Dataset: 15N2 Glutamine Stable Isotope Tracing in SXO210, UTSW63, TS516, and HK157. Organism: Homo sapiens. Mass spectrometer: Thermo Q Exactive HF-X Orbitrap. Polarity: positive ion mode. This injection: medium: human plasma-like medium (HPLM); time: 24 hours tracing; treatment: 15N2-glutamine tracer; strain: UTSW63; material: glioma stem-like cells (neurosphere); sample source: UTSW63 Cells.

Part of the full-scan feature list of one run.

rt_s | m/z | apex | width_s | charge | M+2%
432 | 224.843 | 9.4e4 | 9 | - | -
432 | 273.999 | 8.8e4 | 9 | - | -
432 | 199.086 | 8.4e4 | 9 | - | -
432 | 461.114 | 6.1e4 | 5 | - | -
432 | 455.106 | 5.7e4 | 5 | - | -
432 | 248.034 | 4.8e4 | 11 | - | -
432 | 337.966 | 4.1e4 | 7 | - | -
432 | 270.147 | 3.3e4 | 13 | - | -
432 | 331.958 | 3.0e4 | 6 | - | -
432 | 130.049 | 2.9e4 | 26 | - | -
432 | 279.038 | 2.6e4 | 38 | - | -
432 | 376.896 | 2.5e4 | 19 | - | -
432 | 311.133 | 2.5e4 | 16 | - | -
432 | 310.200 | 2.3e4 | 22 | - | -
432 | 120.065 | 2.3e4 | 23 | - | -
432 | 279.158 | 2.1e4 | 8 | - | -
433 | 264.034 | 1.8e5 | 9 | - | -
433 | 276.065 | 1.6e5 | 5 | - | -
433 | 295.981 | 1.4e5 | 7 | - | -
433 | 439.133 | 1.0e5 | 6 | - | -
433 | 269.017 | 9.8e4 | 14 | - | -
433 | 477.088 | 8.0e4 | 6 | - | -
433 | 208.117 | 7.2e4 | 15 | - | -
433 | 204.044 | 6.4e4 | 20 | - | -
433 | 300.010 | 6.2e4 | 7 | - | -
433 | 261.097 | 6.1e4 | 6 | - | -
433 | 225.042 | 4.5e4 | 40 | - | -
433 | 343.003 | 4.3e4 | 8 | - | -
433 | 230.186 | 4.2e4 | 9 | - | -
433 | 193.001 | 4.1e4 | 19 | - | -
433 | 430.101 | 4.0e4 | 7 | - | -
433 | 305.047 | 3.6e4 | 5 | - | -
433 | 446.074 | 3.5e4 | 6 | - | -
433 | 327.029 | 3.3e4 | 5 | - | -
433 | 195.122 | 3.1e4 | 18 | - | -
433 | 145.097 | 3.1e4 | 18 | - | -
433 | 298.047 | 3.1e4 | 9 | - | -
433 | 199.014 | 2.8e4 | 13 | - | -
433 | 222.087 | 2.8e4 | 15 | - | -
433 | 606.366 | 2.7e4 | 18 | - | -
433 | 278.028 | 2.6e4 | 12 | - | -
433 | 122.056 | 2.5e4 | 23 | - | -
433 | 77.623 | 2.3e4 | 7 | - | -
433 | 77.578 | 2.2e4 | 11 | - | -
433 | 328.160 | 2.2e4 | 15 | - | -
433 | 391.283 | 2.2e4 | 16 | - | -
433 | 194.102 | 2.1e4 | 16 | - | -
433 | 81.988 | 1.9e4 | 13 | - | -
433 | 131.118 | 1.9e4 | 16 | - | -
434 | 380.147 | 1.5e5 | 8 | - | -
434 | 205.068 | 1.1e5 | 8 | - | -
434 | 408.118 | 7.7e4 | 9 | - | -
434 | 315.984 | 7.4e4 | 8 | - | -
434 | 74.060 | 6.8e4 | 25 | - | -
434 | 219.026 | 6.6e4 | 16 | - | -
434 | 162.076 | 5.6e4 | 11 | - | -
434 | 786.161 | 4.1e4 | 7 | - | -
434 | 385.127 | 4.0e4 | 8 | - | -
434 | 144.065 | 3.5e4 | 14 | - | -
434 | 402.129 | 3.4e4 | 8 | - | -
434 | 373.943 | 3.3e4 | 8 | - | -
434 | 292.034 | 3.0e4 | 13 | - | -
434 | 115.086 | 2.1e4 | 8 | - | -
434 | 297.099 | 1.9e4 | 22 | - | -
434 | 517.902 | 1.9e4 | 18 | - | -
435 | 74.097 | 1.3e5 | 15 | - | -
435 | 198.081 | 1.2e5 | 8 | - | -
435 | 160.107 | 9.7e4 | 9 | - | -
435 | 75.056 | 7.8e4 | 7 | - | -
435 | 268.131 | 5.2e4 | 13 | - | -
435 | 207.017 | 5.2e4 | 19 | - | -
435 | 412.814 | 3.3e4 | 6 | - | -
435 | 394.804 | 2.4e4 | 13 | - | -
435 | 115.094 | 2.4e4 | 5 | - | -
435 | 122.106 | 2.2e4 | 28 | - | -
436 | 239.094 | 1.2e5 | 169 | - | -
436 | 180.086 | 4.4e4 | 22 | - | -
436 | 269.127 | 3.4e4 | 16 | - | -
436 | 214.983 | 2.9e4 | 16 | - | -
436 | 159.076 | 2.6e4 | 15 | - | -
437 | 175.107 | 3.4e4 | 6 | - | -
437 | 322.076 | 3.4e4 | 22 | - | -
437 | 111.091 | 3.1e4 | 8 | - | -
437 | 107.085 | 2.4e4 | 8 | - | -
437 | 480.917 | 2.2e4 | 7 | - | -
437 | 374.902 | 2.0e4 | 11 | - | -
439 | 203.052 | 1.2e5 | 18 | - | -
439 | 212.838 | 2.6e4 | 7 | - | -
440 | 82.945 | 1.4e5 | 21 | - | -
440 | 114.892 | 1.2e5 | 17 | - | -
440 | 307.025 | 3.5e4 | 16 | - | -
440 | 372.099 | 3.5e4 | 48 | - | -
440 | 341.017 | 2.9e4 | 8 | - | -
440 | 98.060 | 2.1e4 | 7 | - | -
441 | 133.982 | 1.1e5 | 15 | - | -
441 | 76.039 | 5.0e4 | 14 | - | -
441 | 202.037 | 4.3e4 | 6 | - | -
441 | 336.846 | 2.8e4 | 16 | - | -
441 | 375.937 | 2.6e4 | 9 | - | -
441 | 207.158 | 2.4e4 | 43 | - | -
442 | 140.985 | 6.4e4 | 30 | - | -
442 | 422.958 | 5.6e4 | 7 | - | -
442 | 190.107 | 4.8e4 | 6 | - | -
442 | 147.022 | 4.7e4 | 12 | - | -
442 | 172.975 | 3.3e4 | 9 | - | -
442 | 419.314 | 2.4e4 | 57 | - | -
443 | 187.071 | 9.5e4 | 8 | - | -
443 | 380.867 | 4.0e4 | 8 | - | -
443 | 114.054 | 3.3e4 | 6 | - | -
444 | 86.060 | 1.7e5 | 12 | - | -
444 | 114.894 | 6.6e4 | 17 | - | -
447 | 87.055 | 8.3e4 | 5 | - | -
448 | 210.053 | 2.2e5 | 10 | - | -
449 | 336.086 | 1.6e5 | 8 | - | -
449 | 248.058 | 1.2e5 | 15 | - | -
449 | 117.102 | 8.5e4 | 13 | - | -
450 | 307.109 | 2.3e5 | 6 | - | -
450 | 400.038 | 2.2e5 | 7 | - | -
450 | 132.475 | 1.6e5 | 8 | - | -
450 | 131.679 | 1.3e5 | 8 | - | -
450 | 403.023 | 1.3e5 | 6 | - | -
450 | 115.050 | 1.2e5 | 8 | - | -
450 | 84.044 | 1.1e5 | 18 | - | -
450 | 100.322 | 8.7e4 | 8 | - | -
451 | 207.988 | 2.5e5 | 8 | - | -
451 | 300.860 | 1.7e5 | 9 | - | -
451 | 152.021 | 1.4e5 | 8 | - | -
451 | 72.482 | 7.9e4 | 10 | - | -
452 | 119.089 | 9.4e4 | 21 | - | -
452 | 77.625 | 8.7e4 | 12 | - | -
454 | 129.065 | 1.7e5 | 8 | - | -
455 | 114.073 | 2.1e5 | 86 | - | -
455 | 170.128 | 1.1e5 | 21 | - | -
455 | 134.018 | 1.1e5 | 3 | - | -
456 | 178.058 | 2.3e5 | 8 | - | -
456 | 91.058 | 1.8e5 | 12 | - | -
456 | 180.003 | 1.4e5 | 5 | - | -
456 | 144.927 | 1.2e5 | 3 | - | -
456 | 74.060 | 1.1e5 | 9 | - | -
456 | 140.002 | 1.0e5 | 5 | - | -
456 | 216.014 | 1.0e5 | 7 | - | -
456 | 122.056 | 8.9e4 | 12 | - | -
456 | 90.071 | 6.4e4 | 5 | - | -
456 | 78.955 | 5.9e4 | 6 | - | -
456 | 172.152 | 5.3e4 | 5 | - | -
457 | 200.040 | 1.3e5 | 8 | - | -
457 | 338.883 | 6.2e4 | 6 | - | -
457 | 97.039 | 6.2e4 | 6 | - | -
457 | 422.958 | 5.7e4 | 5 | - | -
457 | 199.038 | 5.3e4 | 9 | - | -
457 | 260.906 | 3.6e4 | 5 | - | -
458 | 304.898 | 4.5e4 | 5 | - | -
459 | 84.081 | 4.2e4 | 7 | - | -
459 | 102.066 | 2.8e4 | 6 | - | -
461 | 153.063 | 3.7e4 | 8 | - | -
462 | 259.891 | 1.5e5 | 10 | - | -
462 | 317.850 | 1.3e5 | 9 | - | -
462 | 318.937 | 1.3e5 | 10 | - | -
462 | 114.893 | 1.2e5 | 10 | - | -
462 | 377.805 | 1.1e5 | 3 | - | -
462 | 212.838 | 7.4e4 | 8 | - | -
462 | 229.941 | 6.4e4 | 8 | - | -
462 | 116.890 | 6.0e4 | 3 | - | -
462 | 196.865 | 5.6e4 | 3 | - | -
462 | 170.854 | 5.1e4 | 5 | - | -
462 | 172.851 | 3.9e4 | 5 | - | -
462 | 153.090 | 3.6e4 | 6 | - | -
463 | 243.917 | 2.2e5 | 10 | - | -
463 | 374.939 | 1.8e5 | 8 | - | -
463 | 301.876 | 1.7e5 | 8 | - | -
463 | 312.986 | 1.3e5 | 6 | - | -
463 | 154.085 | 1.3e5 | 9 | - | -
463 | 116.070 | 1.2e5 | 9 | - | -
463 | 74.097 | 1.2e5 | 15 | - | -
463 | 285.902 | 1.2e5 | 8 | - | -
463 | 303.873 | 1.1e5 | 5 | - | -
463 | 448.871 | 9.7e4 | 8 | - | -
463 | 361.831 | 9.2e4 | 8 | - | -
463 | 359.834 | 7.8e4 | 9 | - | -
463 | 261.889 | 7.7e4 | 9 | - | -
463 | 332.093 | 6.9e4 | 9 | - | -
463 | 118.108 | 5.3e4 | 9 | - | -
463 | 187.955 | 4.5e4 | 5 | - | -
464 | 292.101 | 1.9e5 | 6 | - | -
464 | 290.133 | 1.7e5 | 6 | - | -
464 | 392.910 | 1.4e5 | 9 | - | -
464 | 717.057 | 1.4e5 | 7 | - | -
464 | 709.071 | 1.2e5 | 7 | - | -
464 | 126.013 | 1.2e5 | 7 | - | -
464 | 348.068 | 7.5e4 | 5 | - | -
464 | 376.937 | 6.3e4 | 7 | - | -
464 | 448.115 | 5.9e4 | 24 | - | -
464 | 213.093 | 4.6e4 | 6 | - | -
464 | 553.884 | 4.0e4 | 7 | - | -
465 | 302.069 | 2.5e5 | 6 | - | -
465 | 308.090 | 2.5e5 | 6 | - | -
465 | 713.064 | 2.4e5 | 7 | - | -
465 | 293.096 | 2.2e5 | 5 | - | -
465 | 198.096 | 2.0e5 | 6 | - | -
465 | 180.086 | 1.8e5 | 6 | - | -
